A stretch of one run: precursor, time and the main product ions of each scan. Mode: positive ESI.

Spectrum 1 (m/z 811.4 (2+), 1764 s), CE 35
mass: 308.3, 666.1, 680.1, 681.1, 722.7, 723.4, 727.8, 728.7, 736.6, 737.6, 788.0, 788.6, 793.4, 794.0, 994.5, 1065.6, 1066.7, 1164.6, 1165.6, 1166.5, 1221.6, 1222.6
Intensity: 4, 17, 58, 11, 17, 3, 6, 3, 100, 25, 11, 10, 4, 4, 5, 11, 5, 22, 13, 5, 9, 6

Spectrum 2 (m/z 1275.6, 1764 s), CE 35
mass: 439.6, 591.6, 615.7, 650.4, 853.7, 883.2, 936.9, 1042.8, 1101.6, 1123.9, 1157.8, 1184.2
Intensity: 38, 97, 85, 26, 60, 30, 100, 15, 25, 78, 25, 63

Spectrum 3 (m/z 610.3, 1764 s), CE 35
mass: 174.1, 195.2, 236.1, 237.2, 365.3, 366.2, 368.2, 369.3, 395.3, 396.5, 397.3, 398.3, 399.3, 434.2, 436.3, 448.3, 449.3, 450.3, 577.3, 578.3, 591.4, 592.4
Intensity: 3, 16, 8, 3, 14, 7, 12, 3, 5, 10, 100, 27, 3, 3, 12, 99, 25, 4, 23, 10, 3, 4

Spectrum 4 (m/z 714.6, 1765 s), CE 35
mass: 516.6, 534.5, 551.7, 573.5, 574.5, 696.4, 697.5
Intensity: 4, 16, 2, 11, 3, 100, 7

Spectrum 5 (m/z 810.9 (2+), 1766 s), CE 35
mass: 666.2, 680.1, 681.2, 722.4, 723.3, 727.8, 736.6, 737.5, 738.2, 788.2, 789.1, 793.2, 794.0, 994.5, 995.4, 1065.5, 1066.5, 1164.6, 1165.7, 1166.7, 1221.6, 1222.6
Intensity: 22, 66, 12, 9, 11, 5, 100, 16, 5, 16, 4, 8, 4, 5, 4, 10, 4, 20, 12, 4, 7, 7

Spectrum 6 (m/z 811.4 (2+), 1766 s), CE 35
mass: 308.3, 665.8, 666.6, 679.9, 680.5, 681.2, 722.7, 723.7, 728.1, 736.6, 737.6, 787.9, 788.6, 793.7, 994.5, 1065.6, 1066.6, 1164.6, 1165.6, 1166.6, 1221.7, 1222.7
Intensity: 3, 5, 12, 31, 22, 9, 14, 4, 7, 100, 18, 9, 10, 7, 4, 8, 4, 18, 10, 3, 8, 5

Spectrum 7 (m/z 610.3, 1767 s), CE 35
mass: 195.1, 236.3, 337.3, 365.3, 366.3, 368.3, 380.4, 395.2, 397.2, 398.3, 399.5, 413.5, 434.2, 436.1, 437.2, 448.2, 449.3, 450.2, 577.3, 578.3, 591.4, 592.4
Intensity: 15, 8, 2, 13, 5, 7, 2, 4, 100, 24, 3, 2, 3, 13, 3, 96, 25, 4, 26, 6, 3, 4

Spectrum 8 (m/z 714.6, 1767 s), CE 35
mass: 516.5, 534.4, 552.2, 573.5, 574.5, 696.4, 697.5
Intensity: 3, 15, 2, 9, 2, 100, 5

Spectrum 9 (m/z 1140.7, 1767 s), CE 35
mass: 1010.7, 1053.5, 1081.6, 1082.7, 1083.7, 1084.7, 1121.7, 1122.8, 1123.7
Intensity: 5, 3, 100, 48, 16, 6, 39, 23, 6

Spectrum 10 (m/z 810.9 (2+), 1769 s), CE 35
mass: 666.1, 667.1, 680.1, 681.1, 722.7, 723.6, 727.8, 728.6, 736.7, 737.6, 787.9, 788.6, 793.2, 794.2, 994.5, 1065.5, 1066.5, 1164.6, 1165.6, 1166.6, 1221.6, 1222.7
Intensity: 19, 3, 55, 18, 15, 4, 6, 4, 100, 17, 11, 10, 9, 6, 5, 7, 4, 21, 11, 4, 10, 9

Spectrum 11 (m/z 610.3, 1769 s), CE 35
mass: 174.1, 195.1, 196.1, 236.2, 365.2, 366.3, 368.3, 395.3, 396.6, 397.3, 398.3, 399.4, 404.3, 436.2, 437.2, 448.3, 449.3, 450.3, 577.4, 578.4, 592.3, 593.2
Intensity: 4, 12, 3, 8, 10, 3, 14, 6, 14, 88, 20, 4, 3, 12, 3, 100, 24, 5, 19, 7, 4, 2

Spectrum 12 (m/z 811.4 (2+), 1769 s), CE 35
mass: 308.2, 666.1, 667.0, 679.8, 680.6, 681.6, 722.4, 723.1, 727.8, 736.4, 737.1, 788.2, 789.1, 793.0, 793.8, 994.5, 1065.5, 1164.6, 1165.6, 1166.7, 1221.6, 1222.6
Intensity: 5, 28, 6, 59, 54, 6, 15, 15, 6, 100, 96, 33, 10, 8, 10, 9, 12, 35, 22, 6, 17, 8

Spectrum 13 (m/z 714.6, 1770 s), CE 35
mass: 516.4, 534.5, 573.5, 574.5, 696.4, 697.5
Intensity: 2, 20, 10, 4, 100, 6

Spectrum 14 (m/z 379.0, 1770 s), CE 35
mass: 310.0, 311.0, 312.0
Intensity: 100, 14, 27

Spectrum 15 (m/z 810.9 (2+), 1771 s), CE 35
mass: 308.3, 665.8, 666.4, 680.1, 681.1, 722.6, 723.6, 727.7, 728.6, 736.6, 737.6, 788.2, 789.2, 793.5, 994.5, 1065.5, 1066.6, 1164.6, 1165.6, 1166.7, 1221.5, 1222.8
Intensity: 3, 7, 11, 58, 15, 17, 3, 6, 3, 100, 19, 18, 4, 7, 3, 6, 6, 20, 12, 5, 9, 5

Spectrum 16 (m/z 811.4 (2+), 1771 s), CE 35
mass: 308.3, 666.2, 667.0, 680.1, 680.9, 681.7, 722.7, 728.0, 736.4, 737.2, 737.9, 787.8, 788.6, 793.7, 994.5, 1065.6, 1066.6, 1164.6, 1165.6, 1166.7, 1221.7, 1222.8
Intensity: 5, 24, 6, 79, 17, 8, 15, 7, 100, 82, 9, 13, 16, 9, 7, 13, 7, 29, 19, 6, 12, 10

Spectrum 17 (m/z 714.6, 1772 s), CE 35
mass: 516.3, 534.4, 552.1, 573.5, 574.5, 601.4, 696.4, 697.5
Intensity: 4, 14, 3, 12, 3, 2, 100, 4

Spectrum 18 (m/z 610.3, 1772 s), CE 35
mass: 174.1, 195.2, 236.2, 336.4, 365.3, 366.3, 368.3, 369.3, 395.3, 396.4, 397.3, 398.2, 399.3, 436.2, 437.4, 448.3, 449.3, 450.4, 577.3, 578.3, 592.4, 593.3
Intensity: 2, 17, 8, 2, 12, 4, 10, 3, 3, 7, 92, 27, 4, 16, 4, 100, 23, 4, 26, 9, 3, 2

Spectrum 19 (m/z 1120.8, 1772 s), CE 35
mass: 456.6, 485.5, 570.7, 647.3, 648.4, 665.2, 666.5, 835.6, 859.4, 860.7, 893.5, 923.4, 1044.0, 1044.6, 1045.6, 1084.1, 1084.9, 1087.4, 1089.6, 1101.5, 1102.5, 1103.5
Intensity: 3, 4, 5, 3, 5, 36, 43, 6, 5, 6, 8, 4, 20, 20, 21, 13, 21, 4, 4, 36, 100, 5

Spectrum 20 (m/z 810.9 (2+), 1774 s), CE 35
mass: 665.8, 666.6, 671.4, 680.1, 681.1, 722.7, 723.5, 727.6, 728.3, 736.7, 737.6, 787.9, 788.6, 792.9, 793.7, 994.4, 1065.5, 1066.5, 1164.6, 1165.7, 1221.7, 1222.7
Intensity: 7, 10, 3, 61, 10, 14, 4, 4, 4, 100, 17, 8, 8, 3, 8, 4, 8, 5, 19, 10, 10, 5

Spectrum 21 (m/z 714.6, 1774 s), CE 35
mass: 516.4, 534.4, 573.4, 574.6, 696.4, 697.5
Intensity: 2, 18, 9, 4, 100, 5

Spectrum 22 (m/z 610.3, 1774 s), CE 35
mass: 174.2, 195.2, 236.3, 365.3, 366.2, 368.3, 369.3, 381.3, 395.3, 396.5, 397.3, 398.3, 404.3, 434.2, 436.3, 437.3, 448.3, 449.3, 450.3, 577.3, 578.4, 592.3
Intensity: 3, 17, 9, 11, 5, 12, 3, 3, 5, 10, 100, 28, 2, 3, 12, 3, 94, 22, 3, 23, 8, 4

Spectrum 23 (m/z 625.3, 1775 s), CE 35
mass: 195.2, 363.2, 381.3, 382.3, 395.3, 396.3, 411.3, 413.2, 414.4, 448.3, 593.4, 594.3, 607.3, 608.4
Intensity: 5, 3, 8, 3, 15, 5, 9, 45, 12, 3, 12, 5, 100, 37

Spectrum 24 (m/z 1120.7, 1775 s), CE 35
mass: 338.7, 514.4, 570.9, 648.4, 649.0, 665.4, 666.4, 667.4, 746.3, 811.5, 833.6, 859.4, 892.4, 893.4, 1043.7, 1044.5, 1045.4, 1084.8, 1085.6, 1101.1, 1102.5, 1103.6
Intensity: 2, 3, 3, 5, 3, 32, 40, 3, 2, 4, 2, 3, 4, 6, 10, 24, 2, 17, 3, 13, 100, 7

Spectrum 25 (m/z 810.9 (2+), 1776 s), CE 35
mass: 666.1, 667.3, 679.6, 680.3, 722.5, 723.3, 727.7, 736.4, 737.1, 738.1, 788.2, 789.2, 793.2, 994.5, 995.5, 1065.6, 1066.6, 1164.6, 1165.6, 1166.6, 1221.6, 1222.6
Intensity: 23, 5, 4, 100, 18, 4, 8, 77, 92, 7, 22, 6, 10, 8, 5, 13, 6, 26, 20, 7, 10, 10

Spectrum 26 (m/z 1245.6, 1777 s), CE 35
mass: 409.2, 421.5, 423.3, 439.6, 457.5, 481.5, 553.4, 597.2, 615.5, 625.5, 633.1, 680.0, 765.3, 808.6, 883.3, 906.4, 1069.0, 1077.0, 1094.9, 1169.8, 1177.0, 1179.2
Intensity: 14, 5, 14, 43, 63, 6, 12, 5, 22, 6, 100, 19, 5, 11, 19, 7, 10, 14, 24, 15, 7, 27

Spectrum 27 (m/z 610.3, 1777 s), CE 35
mass: 195.1, 224.3, 236.2, 365.3, 366.2, 368.2, 369.2, 395.4, 396.7, 397.4, 398.4, 399.4, 435.3, 436.3, 437.4, 448.2, 449.2, 450.2, 577.4, 578.4, 592.2, 593.3
Intensity: 19, 4, 7, 12, 4, 8, 3, 5, 12, 86, 19, 4, 3, 13, 3, 100, 21, 4, 23, 10, 4, 3

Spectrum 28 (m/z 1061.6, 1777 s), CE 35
mass: 357.6, 405.5, 423.4, 442.4, 493.4, 501.2, 511.5, 563.5, 581.4, 599.3, 617.3, 669.3, 687.3, 701.4, 718.6, 779.1, 899.0
Intensity: 3, 15, 77, 2, 8, 3, 16, 3, 100, 28, 5, 23, 2, 3, 10, 3, 15

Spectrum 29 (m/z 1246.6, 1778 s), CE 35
mass: 421.4, 439.4, 457.5, 579.6, 597.3, 615.4, 616.3, 633.0, 633.9, 783.1, 787.5, 909.5, 936.7, 1059.1, 1068.4, 1094.5, 1095.3, 1104.5, 1169.5, 1170.9, 1179.4, 1180.4
Intensity: 31, 37, 29, 27, 26, 100, 11, 39, 10, 19, 8, 8, 22, 8, 13, 31, 10, 9, 25, 18, 90, 17

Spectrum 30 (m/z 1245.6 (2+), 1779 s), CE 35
mass: 403.8, 421.5, 439.4, 457.2, 571.2, 579.1, 597.5, 615.3, 633.3, 702.1, 865.3, 937.2, 943.2, 1028.6, 1082.0, 1090.0, 1112.5, 1156.8, 1169.8, 1178.0, 1179.1, 1849.5
Intensity: 17, 47, 72, 21, 8, 41, 15, 100, 21, 12, 11, 8, 8, 8, 8, 21, 27, 15, 18, 11, 25, 16

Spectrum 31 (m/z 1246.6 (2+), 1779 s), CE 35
mass: 421.4, 439.4, 457.4, 579.4, 596.9, 597.5, 598.5, 615.2, 633.3, 783.1, 919.5, 936.2, 937.2, 1094.3, 1095.2, 1104.4, 1112.7, 1169.7, 1178.3, 1179.2, 1180.0, 1307.5
Intensity: 32, 41, 50, 13, 11, 21, 15, 100, 30, 22, 8, 16, 33, 41, 9, 9, 8, 10, 22, 41, 11, 8

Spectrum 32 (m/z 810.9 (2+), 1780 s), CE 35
mass: 308.2, 666.1, 666.9, 679.9, 680.8, 722.6, 723.4, 727.3, 728.0, 736.7, 737.6, 788.1, 793.3, 794.3, 995.5, 1065.6, 1066.6, 1164.6, 1165.6, 1166.6, 1221.6, 1222.8
Intensity: 4, 16, 5, 32, 44, 15, 3, 3, 5, 100, 21, 20, 8, 3, 3, 9, 6, 25, 16, 3, 11, 8

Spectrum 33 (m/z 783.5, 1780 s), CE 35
mass: 233.3, 379.1, 381.3, 399.5, 421.4, 439.3, 457.3, 473.6, 474.8, 553.7, 570.7, 579.5, 597.3, 615.2, 632.4, 633.0, 651.0, 708.7, 763.7, 764.8
Intensity: 2, 3, 7, 3, 26, 47, 88, 2, 3, 2, 3, 5, 32, 100, 9, 59, 21, 2, 2, 2

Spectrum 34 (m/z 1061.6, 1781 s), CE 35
mass: 377.3, 405.4, 421.7, 422.8, 423.4, 440.6, 451.5, 492.0, 493.3, 501.0, 511.3, 528.2, 581.3, 582.6, 599.2, 599.8, 669.3, 719.0, 778.9, 897.7, 899.3, 913.4
Intensity: 5, 25, 4, 12, 100, 5, 6, 6, 6, 7, 18, 5, 94, 8, 26, 8, 9, 7, 6, 4, 34, 5

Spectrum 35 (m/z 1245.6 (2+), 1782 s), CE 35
mass: 403.5, 409.2, 421.5, 439.4, 456.9, 457.6, 504.7, 561.4, 597.4, 615.3, 632.9, 782.8, 927.4, 936.9, 1094.5, 1157.3, 1169.3, 1177.3, 1178.6, 1307.0, 1397.0, 1510.6
Intensity: 11, 13, 44, 73, 32, 13, 12, 22, 20, 100, 23, 13, 11, 26, 39, 16, 44, 13, 51, 33, 12, 27

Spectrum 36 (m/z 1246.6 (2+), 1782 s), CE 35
mass: 391.4, 421.4, 439.4, 457.3, 579.5, 597.3, 615.2, 616.3, 633.1, 711.4, 729.0, 936.9, 1025.5, 1077.0, 1094.8, 1095.7, 1112.4, 1157.2, 1169.8, 1178.8, 1179.7, 1850.1
Intensity: 10, 51, 66, 51, 29, 25, 100, 22, 52, 9, 18, 43, 9, 10, 41, 32, 13, 8, 23, 81, 14, 10

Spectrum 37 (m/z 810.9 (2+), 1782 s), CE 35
mass: 666.2, 671.1, 679.8, 680.5, 681.5, 722.7, 727.8, 736.4, 737.1, 738.0, 787.8, 788.5, 793.0, 794.0, 994.4, 1065.5, 1066.5, 1164.6, 1165.6, 1166.7, 1221.5, 1222.6
Intensity: 35, 4, 43, 50, 6, 26, 7, 100, 77, 10, 12, 28, 9, 7, 9, 9, 11, 34, 19, 6, 15, 9

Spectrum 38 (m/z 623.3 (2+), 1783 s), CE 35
mass: 195.2, 225.4, 292.3, 307.5, 337.8, 363.4, 379.5, 381.3, 395.4, 409.4, 411.4, 412.9, 413.6, 448.2, 450.4, 467.2, 573.6, 591.4, 593.4, 605.2, 607.3, 705.2
Intensity: 4, 2, 3, 2, 3, 3, 3, 11, 16, 2, 21, 28, 21, 2, 7, 2, 2, 5, 4, 4, 100, 2

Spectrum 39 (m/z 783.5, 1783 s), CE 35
mass: 243.4, 365.3, 393.4, 397.4, 411.4, 421.3, 427.3, 439.4, 440.4, 457.4, 458.4, 474.7, 579.5, 597.4, 598.6, 615.3, 632.5, 633.2, 650.3, 651.2
Intensity: 2, 3, 2, 4, 4, 14, 2, 41, 2, 75, 5, 5, 7, 21, 4, 100, 16, 47, 5, 8

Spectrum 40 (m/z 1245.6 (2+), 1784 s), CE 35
mass: 411.5, 421.6, 449.5, 457.4, 579.8, 615.4, 633.1, 634.4, 703.1, 729.4, 783.2, 865.4, 936.9, 1067.4, 1093.3, 1094.8, 1111.1, 1169.8, 1170.4, 1178.3, 1179.1, 1371.0
Intensity: 18, 87, 29, 68, 44, 100, 57, 49, 21, 21, 40, 22, 16, 20, 16, 62, 20, 42, 26, 39, 22, 19

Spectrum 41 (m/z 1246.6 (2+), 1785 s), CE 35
mass: 421.5, 422.4, 423.4, 439.5, 457.5, 597.5, 598.3, 615.4, 632.6, 633.5, 802.2, 861.4, 937.0, 1094.4, 1095.3, 1157.1, 1170.2, 1171.2, 1179.2, 1180.0, 1410.2, 1876.9
Intensity: 39, 19, 32, 47, 44, 37, 56, 100, 54, 25, 30, 28, 54, 72, 20, 36, 33, 30, 83, 31, 18, 19

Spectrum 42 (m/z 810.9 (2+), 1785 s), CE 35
mass: 308.3, 666.1, 667.2, 680.1, 681.0, 722.7, 723.5, 728.1, 736.6, 737.6, 788.1, 789.3, 793.3, 794.3, 994.5, 1065.5, 1066.5, 1164.6, 1165.6, 1166.6, 1221.6, 1222.7
Intensity: 4, 24, 4, 52, 15, 20, 3, 6, 100, 20, 22, 6, 11, 3, 4, 6, 5, 20, 12, 5, 6, 5

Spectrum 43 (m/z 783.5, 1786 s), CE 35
mass: 229.3, 279.4, 310.2, 365.0, 403.5, 405.4, 421.4, 439.2, 457.4, 458.5, 475.2, 553.7, 579.4, 597.4, 598.3, 609.8, 615.2, 616.0, 633.0, 650.8, 672.6, 737.5
Intensity: 3, 5, 4, 3, 3, 3, 24, 29, 73, 5, 5, 7, 5, 15, 4, 5, 100, 3, 73, 9, 3, 3

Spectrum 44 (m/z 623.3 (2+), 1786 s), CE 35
mass: 195.2, 292.2, 336.2, 363.3, 379.2, 381.2, 395.3, 411.4, 412.6, 413.3, 436.4, 448.3, 450.3, 516.0, 518.4, 590.8, 591.8, 593.4, 607.3
Intensity: 4, 2, 2, 2, 3, 4, 17, 16, 10, 28, 2, 5, 4, 3, 3, 3, 3, 12, 100

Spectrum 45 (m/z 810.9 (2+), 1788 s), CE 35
mass: 308.3, 666.2, 667.2, 680.1, 681.1, 722.7, 723.5, 727.8, 736.6, 737.6, 788.2, 793.2, 794.0, 994.4, 1065.5, 1066.5, 1164.6, 1165.7, 1166.7, 1221.6, 1222.7, 1223.7
Intensity: 3, 19, 3, 62, 12, 17, 5, 5, 100, 21, 19, 8, 4, 4, 9, 3, 20, 14, 3, 7, 7, 3

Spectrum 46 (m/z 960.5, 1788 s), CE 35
mass: 321.0, 338.9, 383.4, 405.3, 406.3, 423.4, 424.3, 441.3, 442.3, 458.7, 501.1, 581.4, 582.5, 599.3, 600.4, 617.2, 618.2, 620.8, 634.9, 783.0, 797.1, 798.1
Intensity: 3, 2, 2, 8, 2, 47, 12, 44, 12, 3, 3, 21, 7, 100, 26, 41, 5, 2, 10, 2, 23, 7

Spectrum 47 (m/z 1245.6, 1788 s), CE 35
mass: 419.6, 579.4, 615.5, 962.9, 1096.2, 1157.2, 1179.7, 1197.6, 1207.3, 1209.0, 1216.8
Intensity: 5, 28, 12, 14, 10, 57, 55, 100, 37, 12, 19

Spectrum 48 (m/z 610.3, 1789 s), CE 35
mass: 195.1, 224.2, 236.2, 336.4, 365.2, 366.3, 368.4, 369.3, 380.2, 395.3, 396.3, 397.3, 398.3, 434.4, 436.3, 437.3, 448.3, 449.3, 450.3, 577.4, 578.4, 579.4
Intensity: 13, 3, 10, 3, 11, 5, 10, 2, 3, 3, 5, 100, 21, 2, 15, 3, 92, 20, 5, 27, 7, 3

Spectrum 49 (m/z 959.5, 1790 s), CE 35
mass: 365.4, 405.4, 423.4, 441.3, 459.0, 501.0, 581.5, 599.3, 617.0, 635.1, 797.1
Intensity: 3, 10, 40, 50, 4, 2, 22, 100, 43, 5, 20

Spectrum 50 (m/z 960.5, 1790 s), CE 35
mass: 351.2, 365.2, 405.4, 423.3, 424.4, 441.3, 442.4, 500.9, 581.4, 582.5, 598.7, 599.3, 600.4, 617.1, 618.0, 635.1, 796.6, 797.2, 798.4
Intensity: 2, 4, 9, 40, 10, 49, 12, 3, 20, 7, 8, 100, 21, 36, 6, 7, 2, 21, 3

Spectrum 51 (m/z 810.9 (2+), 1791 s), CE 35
mass: 308.3, 666.1, 667.1, 680.1, 681.1, 722.6, 723.5, 727.7, 736.7, 737.6, 788.1, 789.1, 793.7, 994.5, 1065.5, 1066.5, 1164.6, 1165.6, 1166.6, 1221.7, 1222.7, 1223.7
Intensity: 3, 18, 3, 59, 14, 19, 3, 5, 100, 20, 18, 5, 6, 4, 12, 5, 20, 11, 3, 10, 8, 3

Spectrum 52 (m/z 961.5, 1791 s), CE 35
mass: 365.3, 405.5, 423.3, 424.3, 425.4, 441.3, 442.3, 443.2, 482.9, 581.3, 582.3, 599.3, 600.3, 601.4, 616.6, 617.2, 618.1, 619.2, 635.0, 636.2, 797.1, 798.2
Intensity: 4, 7, 39, 14, 3, 59, 19, 3, 3, 23, 12, 100, 35, 6, 13, 35, 13, 4, 12, 3, 17, 10

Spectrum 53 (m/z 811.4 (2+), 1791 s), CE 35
mass: 665.8, 666.6, 671.1, 680.1, 681.1, 722.7, 723.6, 727.7, 736.7, 737.7, 788.1, 789.2, 793.1, 793.8, 994.5, 1065.5, 1066.6, 1164.6, 1165.6, 1166.7, 1221.5, 1222.7
Intensity: 6, 8, 3, 64, 11, 17, 3, 7, 100, 20, 15, 4, 5, 5, 5, 10, 6, 17, 8, 7, 7, 4

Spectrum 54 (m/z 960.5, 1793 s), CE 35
mass: 321.0, 351.5, 365.4, 405.3, 423.3, 424.4, 441.3, 442.3, 458.6, 500.9, 581.3, 582.4, 599.3, 600.4, 616.3, 617.1, 618.2, 634.9, 636.2, 783.0, 797.2, 798.2
Intensity: 3, 2, 3, 10, 38, 8, 47, 11, 3, 3, 24, 7, 100, 28, 3, 31, 9, 8, 2, 3, 16, 8

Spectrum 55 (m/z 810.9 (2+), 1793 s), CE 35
mass: 308.2, 666.1, 667.2, 680.1, 681.1, 722.7, 727.7, 736.4, 737.1, 738.0, 788.2, 789.1, 792.9, 793.7, 1065.6, 1066.6, 1164.6, 1165.5, 1166.7, 1221.6, 1222.6, 1223.6
Intensity: 7, 27, 5, 100, 26, 27, 9, 90, 99, 8, 34, 9, 6, 12, 14, 9, 31, 20, 9, 17, 9, 5

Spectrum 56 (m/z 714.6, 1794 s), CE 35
mass: 534.5, 573.5, 574.6, 696.4, 697.4
Intensity: 16, 12, 3, 100, 5

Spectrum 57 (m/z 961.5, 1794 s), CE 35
mass: 320.9, 365.3, 405.5, 423.3, 424.4, 441.4, 442.3, 458.6, 501.0, 581.3, 582.5, 599.3, 600.3, 601.4, 616.4, 617.1, 618.1, 635.1, 636.1, 797.0, 798.1, 799.1
Intensity: 3, 4, 8, 42, 17, 54, 11, 3, 4, 21, 11, 100, 47, 8, 4, 52, 17, 9, 5, 21, 13, 5

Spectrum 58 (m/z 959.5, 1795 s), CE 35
mass: 325.0, 365.4, 405.5, 423.4, 424.6, 440.7, 441.3, 442.4, 458.8, 500.8, 581.4, 582.6, 599.3, 600.3, 617.0, 617.9, 635.0, 779.2, 797.1, 798.0, 932.2, 942.4
Intensity: 3, 3, 7, 32, 2, 3, 48, 5, 6, 3, 28, 3, 100, 9, 44, 3, 8, 3, 17, 4, 3, 3

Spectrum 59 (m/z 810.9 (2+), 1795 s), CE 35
mass: 308.3, 666.1, 667.0, 680.1, 681.0, 722.6, 727.5, 728.6, 736.4, 737.1, 738.1, 787.8, 788.5, 793.5, 994.5, 1065.6, 1066.6, 1164.6, 1165.6, 1166.8, 1221.7, 1222.7
Intensity: 5, 29, 7, 100, 17, 31, 4, 5, 95, 79, 8, 10, 15, 9, 7, 12, 8, 31, 20, 7, 18, 6

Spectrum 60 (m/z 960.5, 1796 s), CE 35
mass: 351.2, 365.5, 383.5, 405.4, 423.5, 424.4, 440.7, 441.3, 442.4, 459.2, 500.7, 581.3, 582.4, 598.7, 599.3, 600.3, 617.0, 618.1, 621.0, 634.9, 797.1, 798.1
Intensity: 3, 4, 4, 9, 48, 7, 6, 54, 13, 5, 4, 30, 7, 7, 100, 30, 42, 6, 3, 9, 28, 9

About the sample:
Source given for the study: Glycine max
Instrument: LTQ-FT (Thermo Fisher Scientific)
Sample: organism: Glycine max; cultivar: Tanbakuro; tissue: green seed
Dataset: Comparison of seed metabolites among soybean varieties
